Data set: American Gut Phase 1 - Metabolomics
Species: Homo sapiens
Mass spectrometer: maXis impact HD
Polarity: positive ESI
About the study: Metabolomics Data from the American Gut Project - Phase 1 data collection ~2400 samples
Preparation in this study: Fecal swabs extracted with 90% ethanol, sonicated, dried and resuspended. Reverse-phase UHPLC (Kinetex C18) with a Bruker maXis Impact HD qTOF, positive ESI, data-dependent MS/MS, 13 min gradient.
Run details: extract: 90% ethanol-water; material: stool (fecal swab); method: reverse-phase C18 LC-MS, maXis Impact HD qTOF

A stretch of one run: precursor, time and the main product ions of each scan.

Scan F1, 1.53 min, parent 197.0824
140.044 Th / 100, 111.052 Th / 42, 172.963 Th / 32, 141.054 Th / 28, 164.104 Th / 26, 156.962 Th / 23, 83.083 Th / 21, 136.074 Th / 21, 157.052 Th / 21, 126.053 Th / 19, 162.088 Th / 19

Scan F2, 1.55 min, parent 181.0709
181.071 Th / 100, 159.971 Th / 17, 141.959 Th / 13, 124.051 Th / 11, 109.104 Th / 9, 168.983 Th / 7, 139.958 Th / 7, 112.964 Th / 6, 95.968 Th / 6, 170.960 Th / 4

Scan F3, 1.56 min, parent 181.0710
181.072 Th / 100, 159.973 Th / 21, 179.014 Th / 15, 147.964 Th / 15, 97.971 Th / 14, 141.970 Th / 11, 167.052 Th / 9, 140.960 Th / 8, 157.945 Th / 6, 129.977 Th / 5

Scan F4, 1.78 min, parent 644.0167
644.013 Th / 100, 306.100 Th / 12, 384.082 Th / 11, 314.086 Th / 10, 341.074 Th / 9, 300.132 Th / 9, 614.598 Th / 9, 326.093 Th / 9, 484.111 Th / 9, 469.116 Th / 8, 590.181 Th / 8, 349.087 Th / 8, 381.359 Th / 8, 427.141 Th / 8, 532.314 Th / 8, 595.445 Th / 8, 405.011 Th / 7, 268.993 Th / 7, 581.111 Th / 7, 235.066 Th / 7, 337.115 Th / 7, 167.046 Th / 6, 353.165 Th / 6, 537.030 Th / 6, 365.114 Th / 6, 398.149 Th / 6, 640.986 Th / 6, 624.195 Th / 6, 419.050 Th / 6, 191.022 Th / 5, 388.137 Th / 5, 397.126 Th / 5, 627.276 Th / 5, 622.013 Th / 5, 465.061 Th / 4

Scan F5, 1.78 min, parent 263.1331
261.129 Th / 100, 202.891 Th / 20, 158.103 Th / 15, 128.042 Th / 14, 246.966 Th / 14, 132.109 Th / 13, 111.074 Th / 12, 133.023 Th / 12, 112.075 Th / 12, 144.076 Th / 11, 250.136 Th / 11, 186.071 Th / 10, 258.001 Th / 10, 218.103 Th / 10, 84.012 Th / 9, 205.047 Th / 8, 174.019 Th / 8, 170.095 Th / 7

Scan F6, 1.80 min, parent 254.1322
239.149 Th / 100, 89.061 Th / 49, 103.037 Th / 39, 207.121 Th / 35, 87.042 Th / 25, 133.085 Th / 23, 121.087 Th / 20, 177.111 Th / 11, 147.065 Th / 10, 236.109 Th / 9, 244.100 Th / 8, 126.043 Th / 8, 162.985 Th / 8, 110.097 Th / 7, 130.085 Th / 7, 149.061 Th / 7, 205.046 Th / 7, 212.097 Th / 6, 186.979 Th / 6, 101.060 Th / 6, 157.041 Th / 6, 191.078 Th / 6, 211.009 Th / 6, 220.947 Th / 6, 158.120 Th / 5, 192.065 Th / 5, 151.040 Th / 5, 195.120 Th / 5, 211.103 Th / 5, 153.133 Th / 4, 252.147 Th / 4, 148.071 Th / 4, 221.060 Th / 4, 209.077 Th / 4

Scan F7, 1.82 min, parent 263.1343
261.131 Th / 100, 263.138 Th / 28, 143.074 Th / 6, 255.131 Th / 6, 152.146 Th / 3, 238.000 Th / 3, 247.245 Th / 3, 164.050 Th / 3, 247.142 Th / 3, 206.083 Th / 3, 159.079 Th / 3, 145.068 Th / 3, 244.092 Th / 2, 217.098 Th / 2, 261.071 Th / 2, 232.136 Th / 2, 155.164 Th / 2

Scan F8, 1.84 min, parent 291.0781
289.088 Th / 100, 231.085 Th / 19, 289.224 Th / 18, 174.116 Th / 15, 249.989 Th / 14, 199.114 Th / 11, 146.067 Th / 10, 275.113 Th / 10, 247.114 Th / 10, 114.055 Th / 9, 203.016 Th / 9, 211.028 Th / 9, 155.913 Th / 9, 177.046 Th / 9, 274.002 Th / 8, 84.041 Th / 8, 274.104 Th / 8, 133.013 Th / 8, 183.170 Th / 8, 120.077 Th / 7, 258.046 Th / 7, 273.185 Th / 7, 242.082 Th / 7, 167.077 Th / 6, 175.036 Th / 6, 196.104 Th / 6, 248.113 Th / 6, 180.100 Th / 6, 227.200 Th / 6, 230.159 Th / 6, 269.034 Th / 6, 280.126 Th / 6, 116.067 Th / 6, 123.045 Th / 6, 161.056 Th / 6, 273.091 Th / 6

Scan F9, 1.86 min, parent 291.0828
289.089 Th / 100, 291.083 Th / 36, 231.083 Th / 19, 289.213 Th / 10, 179.857 Th / 9, 96.050 Th / 7, 161.068 Th / 7, 228.210 Th / 7, 116.066 Th / 7, 167.011 Th / 6, 220.026 Th / 6, 129.008 Th / 6, 199.070 Th / 6, 275.104 Th / 6, 151.075 Th / 5, 173.974 Th / 5, 190.089 Th / 5, 196.023 Th / 5, 273.095 Th / 5, 132.068 Th / 5, 266.097 Th / 5, 130.051 Th / 5, 177.069 Th / 5, 179.073 Th / 5, 252.093 Th / 5, 216.101 Th / 5, 264.025 Th / 5, 181.038 Th / 4, 130.088 Th / 4, 136.073 Th / 4, 152.107 Th / 4, 195.049 Th / 4, 221.067 Th / 4, 232.098 Th / 4, 241.075 Th / 4, 148.072 Th / 4

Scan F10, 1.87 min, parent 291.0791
289.089 Th / 100, 291.083 Th / 19, 272.191 Th / 8, 213.070 Th / 8, 195.055 Th / 7, 271.110 Th / 7, 234.141 Th / 7, 289.141 Th / 7, 223.156 Th / 6, 84.043 Th / 6, 85.030 Th / 6, 205.109 Th / 6, 136.077 Th / 6, 121.030 Th / 5, 247.107 Th / 5, 181.077 Th / 5, 81.020 Th / 5, 142.130 Th / 5, 247.094 Th / 5, 135.106 Th / 5, 214.126 Th / 5, 253.022 Th / 5, 285.136 Th / 5, 289.201 Th / 5, 190.014 Th / 4, 202.047 Th / 4, 221.072 Th / 4, 229.100 Th / 4, 123.038 Th / 4, 245.096 Th / 4, 254.181 Th / 4, 163.082 Th / 4, 194.092 Th / 4, 256.100 Th / 4, 182.081 Th / 4, 219.139 Th / 4

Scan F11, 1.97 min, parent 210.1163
117.069 Th / 100, 96.045 Th / 93, 208.085 Th / 80, 136.073 Th / 71, 115.076 Th / 67, 163.017 Th / 64, 140.103 Th / 62, 187.044 Th / 58, 192.105 Th / 53, 167.114 Th / 51, 205.045 Th / 49, 176.962 Th / 44, 195.068 Th / 44, 158.059 Th / 42

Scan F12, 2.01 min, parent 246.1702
246.171 Th / 100, 85.027 Th / 38, 156.079 Th / 23, 174.092 Th / 18, 184.077 Th / 18, 146.060 Th / 16, 156.056 Th / 14, 128.058 Th / 13, 192.948 Th / 13, 230.077 Th / 12, 176.045 Th / 11, 227.053 Th / 11, 173.104 Th / 11, 179.064 Th / 10, 187.095 Th / 9, 158.088 Th / 9, 200.071 Th / 9, 170.029 Th / 9, 199.112 Th / 9, 168.080 Th / 8, 187.079 Th / 8, 173.025 Th / 7, 201.058 Th / 7, 122.058 Th / 7, 124.085 Th / 7, 188.070 Th / 7, 227.134 Th / 7, 85.119 Th / 6, 214.021 Th / 6, 157.084 Th / 6, 175.092 Th / 5, 199.089 Th / 5

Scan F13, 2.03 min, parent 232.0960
232.099 Th / 100, 188.067 Th / 17, 130.049 Th / 13, 151.064 Th / 12, 176.072 Th / 10, 138.063 Th / 9, 182.045 Th / 9, 149.135 Th / 8, 131.048 Th / 8, 175.117 Th / 8, 84.083 Th / 8, 101.008 Th / 8, 113.071 Th / 7, 141.033 Th / 7, 186.110 Th / 6, 186.087 Th / 6, 205.930 Th / 6, 128.072 Th / 6, 230.139 Th / 6, 187.092 Th / 5, 214.140 Th / 5, 189.066 Th / 4, 216.124 Th / 4

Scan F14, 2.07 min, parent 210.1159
163.058 Th / 100, 165.106 Th / 78, 147.095 Th / 58, 150.006 Th / 58, 106.974 Th / 56, 118.066 Th / 51, 87.041 Th / 49, 140.072 Th / 44, 127.049 Th / 41, 162.055 Th / 41, 175.073 Th / 41, 126.055 Th / 37, 168.023 Th / 34, 119.050 Th / 32, 98.973 Th / 31, 191.025 Th / 31

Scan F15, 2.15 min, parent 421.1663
421.168 Th / 100, 419.089 Th / 7, 419.164 Th / 7, 248.143 Th / 5, 317.149 Th / 4, 360.158 Th / 4, 225.078 Th / 4, 263.150 Th / 4, 219.119 Th / 4, 357.175 Th / 4, 403.145 Th / 4, 419.202 Th / 4, 380.058 Th / 4, 328.071 Th / 4, 190.103 Th / 4, 224.100 Th / 4, 314.093 Th / 4, 384.123 Th / 4, 118.060 Th / 3, 197.846 Th / 3, 327.199 Th / 3, 387.214 Th / 3, 391.154 Th / 3, 126.053 Th / 3, 188.089 Th / 3, 213.093 Th / 3, 275.105 Th / 3, 299.130 Th / 3, 258.102 Th / 3, 404.026 Th / 3, 418.173 Th / 3, 84.078 Th / 3, 130.893 Th / 3, 162.048 Th / 3, 251.083 Th / 3, 259.109 Th / 3

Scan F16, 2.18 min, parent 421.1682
421.169 Th / 100, 403.180 Th / 8, 317.146 Th / 7, 372.049 Th / 7, 419.070 Th / 7, 237.077 Th / 6, 403.151 Th / 6, 295.119 Th / 6, 151.064 Th / 6, 219.025 Th / 6, 187.041 Th / 5, 326.205 Th / 5, 356.155 Th / 5, 419.241 Th / 5, 122.061 Th / 5, 344.221 Th / 5, 419.190 Th / 5, 237.045 Th / 5, 185.062 Th / 5, 214.947 Th / 5, 255.098 Th / 5, 392.890 Th / 5, 85.065 Th / 5, 173.025 Th / 5, 291.108 Th / 5, 405.160 Th / 5, 234.083 Th / 4, 343.180 Th / 4, 354.101 Th / 4, 404.172 Th / 4, 203.067 Th / 4, 214.102 Th / 4, 225.070 Th / 4, 272.069 Th / 4, 160.070 Th / 4, 294.108 Th / 4

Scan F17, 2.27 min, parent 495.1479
495.153 Th / 100, 375.192 Th / 19, 492.172 Th / 15, 414.249 Th / 10, 321.152 Th / 10, 299.123 Th / 9, 263.022 Th / 9, 172.111 Th / 8, 366.664 Th / 8, 493.255 Th / 8, 160.100 Th / 7, 492.260 Th / 7, 225.105 Th / 7, 230.069 Th / 7, 282.107 Th / 7, 375.111 Th / 7, 158.117 Th / 7, 240.125 Th / 7, 478.251 Th / 7, 199.074 Th / 6, 475.206 Th / 6, 303.146 Th / 6, 493.086 Th / 6, 493.204 Th / 6, 493.357 Th / 6, 446.071 Th / 6, 398.119 Th / 6, 410.037 Th / 6, 110.032 Th / 6, 119.087 Th / 6, 149.056 Th / 6, 298.123 Th / 6, 310.153 Th / 6, 357.066 Th / 6, 460.142 Th / 6, 129.086 Th / 5

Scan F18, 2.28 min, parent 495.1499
495.147 Th / 100, 375.202 Th / 16, 482.037 Th / 9, 493.218 Th / 9, 375.253 Th / 8, 364.133 Th / 8, 469.753 Th / 7, 304.110 Th / 7, 169.077 Th / 6, 309.126 Th / 6, 342.120 Th / 6, 420.116 Th / 6, 414.117 Th / 6, 135.091 Th / 6, 398.104 Th / 6, 438.122 Th / 6, 493.187 Th / 6, 257.079 Th / 6, 322.175 Th / 6, 447.182 Th / 6, 111.056 Th / 5, 170.058 Th / 5, 325.048 Th / 5, 199.095 Th / 5, 243.119 Th / 5, 449.257 Th / 5, 456.189 Th / 5, 264.082 Th / 5, 280.089 Th / 5, 327.097 Th / 5, 179.065 Th / 5, 441.108 Th / 5, 273.100 Th / 5, 393.053 Th / 5, 435.234 Th / 5, 438.237 Th / 5

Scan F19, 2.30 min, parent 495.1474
495.149 Th / 100, 493.207 Th / 12, 295.120 Th / 7, 158.095 Th / 6, 197.091 Th / 6, 150.091 Th / 6, 375.193 Th / 6, 492.159 Th / 6, 180.046 Th / 5, 479.186 Th / 5, 161.990 Th / 5, 224.074 Th / 5, 359.153 Th / 5, 438.089 Th / 5, 448.194 Th / 4, 183.083 Th / 4, 355.198 Th / 4, 380.249 Th / 4, 475.060 Th / 4, 276.128 Th / 4, 309.057 Th / 4, 343.918 Th / 4, 444.141 Th / 4, 478.134 Th / 4, 167.074 Th / 4, 200.132 Th / 4, 221.165 Th / 4, 286.065 Th / 4, 300.061 Th / 4, 327.106 Th / 4, 169.078 Th / 4, 221.093 Th / 4, 238.143 Th / 4, 151.043 Th / 4, 217.093 Th / 4, 220.129 Th / 4

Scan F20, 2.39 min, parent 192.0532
146.060 Th / 100, 128.049 Th / 7, 129.050 Th / 5, 147.062 Th / 4, 145.994 Th / 3, 165.080 Th / 2

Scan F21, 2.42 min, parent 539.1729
539.172 Th / 100, 419.215 Th / 22, 537.217 Th / 18, 325.177 Th / 10, 355.215 Th / 10, 420.231 Th / 9, 235.110 Th / 9, 493.072 Th / 9, 211.097 Th / 9, 427.083 Th / 9, 283.091 Th / 8, 246.136 Th / 8, 445.666 Th / 8, 519.243 Th / 8, 158.096 Th / 8, 168.087 Th / 8, 375.857 Th / 8, 189.087 Th / 8, 295.102 Th / 8, 378.171 Th / 8, 375.201 Th / 7, 439.247 Th / 7, 536.734 Th / 7, 159.062 Th / 7, 291.093 Th / 7, 296.118 Th / 7, 454.369 Th / 7, 125.064 Th / 7, 220.041 Th / 7, 350.816 Th / 7, 245.087 Th / 6, 313.159 Th / 6, 441.251 Th / 6, 519.187 Th / 6, 149.057 Th / 6, 181.093 Th / 6

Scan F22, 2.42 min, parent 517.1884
437.238 Th / 100, 515.217 Th / 17, 245.114 Th / 12, 477.099 Th / 12, 277.138 Th / 11, 199.113 Th / 11, 322.040 Th / 11, 145.079 Th / 10, 78.984 Th / 10, 296.118 Th / 10, 384.178 Th / 10, 268.118 Th / 10, 487.278 Th / 10, 199.092 Th / 10, 499.162 Th / 10, 197.112 Th / 9, 207.113 Th / 9, 244.139 Th / 9, 515.300 Th / 9, 497.212 Th / 9, 233.126 Th / 8, 303.133 Th / 8, 343.123 Th / 8, 503.176 Th / 8, 514.222 Th / 8, 214.105 Th / 8, 225.085 Th / 8, 338.085 Th / 8, 256.111 Th / 8, 398.106 Th / 8, 493.106 Th / 8, 498.131 Th / 8, 84.958 Th / 7, 202.076 Th / 7, 276.166 Th / 7, 318.083 Th / 7

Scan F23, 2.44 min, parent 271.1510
156.011 Th / 100, 271.153 Th / 71, 108.045 Th / 18, 92.050 Th / 15, 183.122 Th / 10, 110.061 Th / 8, 237.111 Th / 6, 164.982 Th / 6, 202.006 Th / 6, 215.135 Th / 6, 155.069 Th / 5, 248.059 Th / 5, 151.074 Th / 5, 198.050 Th / 5, 247.068 Th / 5, 253.088 Th / 5, 180.137 Th / 5, 193.092 Th / 5, 252.054 Th / 5, 267.996 Th / 5, 132.098 Th / 4, 209.130 Th / 4, 182.041 Th / 4, 182.117 Th / 4, 188.083 Th / 4, 254.083 Th / 4, 116.023 Th / 4, 139.040 Th / 4, 224.102 Th / 4, 269.072 Th / 4, 81.065 Th / 4, 109.098 Th / 4, 177.105 Th / 4, 209.181 Th / 4, 215.994 Th / 4, 252.122 Th / 4

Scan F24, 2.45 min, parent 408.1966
408.193 Th / 100, 406.215 Th / 83, 165.023 Th / 39, 317.115 Th / 39, 322.129 Th / 39, 143.079 Th / 37, 147.033 Th / 35, 256.111 Th / 35, 201.016 Th / 34, 203.105 Th / 30, 351.049 Th / 30, 249.004 Th / 28, 284.194 Th / 28, 151.069 Th / 28, 197.077 Th / 28, 84.079 Th / 27, 176.068 Th / 27, 226.965 Th / 27, 230.028 Th / 26, 244.154 Th / 26, 361.220 Th / 26, 389.994 Th / 26, 301.162 Th / 25, 380.183 Th / 25, 390.152 Th / 25, 86.086 Th / 24, 136.075 Th / 24, 154.088 Th / 24, 249.023 Th / 24, 406.079 Th / 24, 139.083 Th / 23, 214.136 Th / 23, 221.038 Th / 23, 246.148 Th / 23, 275.158 Th / 23, 385.147 Th / 23

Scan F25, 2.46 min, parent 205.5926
183.078 Th / 100, 161.065 Th / 47, 145.016 Th / 22, 189.043 Th / 16, 139.051 Th / 14, 186.156 Th / 14, 133.084 Th / 13, 181.041 Th / 10, 129.042 Th / 10, 146.095 Th / 9, 179.153 Th / 8, 198.095 Th / 7, 146.021 Th / 6, 79.053 Th / 5, 158.990 Th / 5, 163.028 Th / 5

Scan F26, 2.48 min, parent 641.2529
371.227 Th / 100, 372.231 Th / 29, 133.085 Th / 23, 177.112 Th / 17, 89.060 Th / 14, 271.033 Th / 11, 156.011 Th / 10, 373.248 Th / 4, 641.261 Th / 4, 157.013 Th / 3, 221.137 Th / 3, 368.182 Th / 2

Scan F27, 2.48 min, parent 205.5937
183.077 Th / 100, 161.067 Th / 35, 163.028 Th / 21, 189.038 Th / 20, 184.086 Th / 15, 181.037 Th / 14, 160.054 Th / 12, 139.057 Th / 9, 145.018 Th / 9, 132.062 Th / 8, 191.050 Th / 6, 152.994 Th / 6, 107.047 Th / 5, 156.013 Th / 5, 185.074 Th / 5, 161.092 Th / 5, 161.042 Th / 4, 159.035 Th / 3

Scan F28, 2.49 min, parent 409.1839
407.189 Th / 100, 409.183 Th / 15, 349.184 Th / 10, 350.189 Th / 2

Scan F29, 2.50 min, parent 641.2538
371.229 Th / 100, 133.087 Th / 24, 271.031 Th / 19, 372.232 Th / 14, 177.113 Th / 10, 89.058 Th / 8, 641.256 Th / 7, 156.018 Th / 5, 373.182 Th / 5, 265.155 Th / 4, 87.042 Th / 4, 175.095 Th / 3, 393.213 Th / 3, 327.207 Th / 3, 494.085 Th / 3, 369.165 Th / 3, 373.230 Th / 2, 463.075 Th / 2, 268.995 Th / 2, 241.082 Th / 2, 563.012 Th / 2, 374.170 Th / 2, 446.156 Th / 2, 492.259 Th / 2, 179.081 Th / 2, 242.122 Th / 2, 313.171 Th / 2, 368.122 Th / 2, 373.255 Th / 2, 589.250 Th / 2, 627.523 Th / 2

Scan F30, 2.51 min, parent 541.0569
271.033 Th / 100, 156.011 Th / 51, 116.029 Th / 12, 272.035 Th / 11, 459.284 Th / 10, 273.024 Th / 8, 269.131 Th / 6, 157.013 Th / 5, 539.260 Th / 5, 539.223 Th / 4, 273.001 Th / 4, 441.125 Th / 4, 245.128 Th / 4, 495.007 Th / 3, 531.032 Th / 3, 244.111 Th / 3, 507.714 Th / 3, 243.128 Th / 3, 497.213 Th / 3, 538.275 Th / 3, 224.106 Th / 3, 275.109 Th / 3, 483.718 Th / 3, 232.968 Th / 3, 492.096 Th / 3, 525.192 Th / 3, 133.079 Th / 3, 194.044 Th / 3, 205.104 Th / 3, 251.135 Th / 3, 418.090 Th / 3, 443.269 Th / 3, 482.086 Th / 3, 483.182 Th / 3, 120.055 Th / 3, 139.127 Th / 3

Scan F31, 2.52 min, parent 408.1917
408.194 Th / 100, 349.185 Th / 56, 350.189 Th / 12, 406.138 Th / 5, 369.259 Th / 3, 360.141 Th / 3, 301.127 Th / 3, 198.094 Th / 3, 190.851 Th / 3

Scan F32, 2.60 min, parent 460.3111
460.309 Th / 100, 415.254 Th / 55, 133.086 Th / 31, 177.109 Th / 15, 416.253 Th / 9, 327.197 Th / 7, 103.047 Th / 7, 322.141 Th / 7, 458.192 Th / 7, 300.160 Th / 7, 89.069 Th / 6, 214.095 Th / 6, 233.159 Th / 6, 458.243 Th / 6, 204.185 Th / 5, 442.199 Th / 5, 457.658 Th / 5, 118.067 Th / 5, 191.091 Th / 5, 202.105 Th / 5, 387.782 Th / 5, 135.013 Th / 5, 245.048 Th / 5, 307.204 Th / 5, 387.101 Th / 5, 241.116 Th / 5, 443.229 Th / 5, 189.075 Th / 4, 202.080 Th / 4, 256.151 Th / 4, 250.180 Th / 4, 303.129 Th / 4, 87.045 Th / 4, 176.063 Th / 4, 229.073 Th / 4, 309.171 Th / 4

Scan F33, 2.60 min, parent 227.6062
205.091 Th / 100, 183.078 Th / 86, 207.055 Th / 69, 189.046 Th / 47, 139.051 Th / 32, 163.030 Th / 32, 161.065 Th / 32, 124.991 Th / 18, 115.009 Th / 13, 215.062 Th / 11, 156.083 Th / 10, 208.093 Th / 10, 179.025 Th / 9, 147.054 Th / 9, 153.990 Th / 9, 196.087 Th / 9, 83.049 Th / 9, 162.052 Th / 9, 109.099 Th / 8, 148.048 Th / 8, 145.015 Th / 8, 226.086 Th / 8, 137.091 Th / 8, 151.073 Th / 7, 191.018 Th / 7, 167.020 Th / 7, 170.109 Th / 7, 225.068 Th / 7, 153.096 Th / 6, 161.032 Th / 6, 178.057 Th / 6, 181.044 Th / 6, 185.025 Th / 6

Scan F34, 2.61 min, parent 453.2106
451.214 Th / 100, 453.211 Th / 27, 393.211 Th / 14

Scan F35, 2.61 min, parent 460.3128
460.311 Th / 100, 415.254 Th / 70, 133.085 Th / 20, 177.111 Th / 19, 399.163 Th / 14, 221.140 Th / 12, 458.176 Th / 12, 350.139 Th / 12, 458.223 Th / 10, 89.058 Th / 10, 442.194 Th / 9, 265.271 Th / 8, 183.110 Th / 8, 274.115 Th / 8, 249.119 Th / 8, 361.160 Th / 8, 457.191 Th / 8, 184.066 Th / 8, 349.131 Th / 8, 367.123 Th / 7, 411.122 Th / 7, 86.097 Th / 7, 87.048 Th / 7, 286.102 Th / 7, 425.194 Th / 7, 132.050 Th / 7, 257.105 Th / 7, 352.199 Th / 7, 456.789 Th / 7, 107.048 Th / 7, 383.109 Th / 7, 163.072 Th / 6, 280.131 Th / 6, 330.165 Th / 6, 404.185 Th / 6, 235.127 Th / 6

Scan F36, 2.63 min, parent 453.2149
451.215 Th / 100, 393.209 Th / 12, 453.212 Th / 11, 394.213 Th / 2

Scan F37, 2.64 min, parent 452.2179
452.219 Th / 100, 393.210 Th / 88, 394.214 Th / 14, 450.183 Th / 7, 349.186 Th / 5, 450.140 Th / 5, 449.229 Th / 4, 444.710 Th / 4, 305.155 Th / 4, 284.147 Th / 4, 383.145 Th / 4, 273.788 Th / 3, 245.097 Th / 3, 414.330 Th / 3, 417.088 Th / 3, 449.850 Th / 3, 176.006 Th / 3, 272.096 Th / 3, 450.267 Th / 3

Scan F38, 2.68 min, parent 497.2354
497.236 Th / 100, 495.241 Th / 15, 495.176 Th / 5, 479.123 Th / 3, 89.063 Th / 3, 494.256 Th / 3, 494.190 Th / 3, 267.115 Th / 3, 253.140 Th / 3, 434.195 Th / 2, 317.079 Th / 2, 445.068 Th / 2, 269.136 Th / 2, 275.022 Th / 2, 332.137 Th / 2, 491.666 Th / 2, 176.103 Th / 2, 196.069 Th / 2, 459.127 Th / 2, 201.107 Th / 2, 212.098 Th / 2, 347.136 Th / 2, 438.239 Th / 2, 137.063 Th / 2, 259.018 Th / 2, 327.131 Th / 2, 395.080 Th / 2, 208.137 Th / 2, 149.059 Th / 2, 182.082 Th / 2, 266.112 Th / 2, 285.182 Th / 2, 383.212 Th / 2, 477.156 Th / 2, 103.035 Th / 2, 352.852 Th / 2

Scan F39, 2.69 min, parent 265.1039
265.103 Th / 100, 220.100 Th / 13, 172.082 Th / 10, 163.036 Th / 10, 155.094 Th / 9, 177.072 Th / 9, 204.101 Th / 9, 240.035 Th / 8, 243.094 Th / 8, 187.120 Th / 8, 208.119 Th / 7, 107.086 Th / 7, 146.056 Th / 7, 192.107 Th / 7, 218.993 Th / 7, 237.082 Th / 7, 241.096 Th / 7, 157.092 Th / 6, 244.948 Th / 6, 261.049 Th / 6, 164.105 Th / 6, 203.086 Th / 6, 122.104 Th / 5, 152.075 Th / 5, 205.084 Th / 5, 249.114 Th / 5, 83.048 Th / 5, 152.986 Th / 5, 218.119 Th / 5, 219.077 Th / 4

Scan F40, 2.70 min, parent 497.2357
497.236 Th / 100, 495.239 Th / 39, 495.174 Th / 2, 479.210 Th / 2, 491.172 Th / 2, 437.240 Th / 2, 272.141 Th / 1, 481.176 Th / 1, 235.090 Th / 1, 253.135 Th / 1, 423.055 Th / 1, 315.114 Th / 1, 373.061 Th / 1, 414.693 Th / 1, 215.141 Th / 1, 148.073 Th / 1, 223.075 Th / 1, 287.128 Th / 1, 477.161 Th / 1, 493.045 Th / 1, 213.118 Th / 1, 433.172 Th / 1, 153.126 Th / 1, 221.048 Th / 1, 352.137 Th / 1, 418.156 Th / 1, 159.077 Th / 1, 194.034 Th / 1, 460.158 Th / 1, 481.151 Th / 1, 408.137 Th / 1, 307.128 Th / 1, 350.126 Th / 1, 365.137 Th / 1, 398.119 Th / 1, 450.048 Th / 1
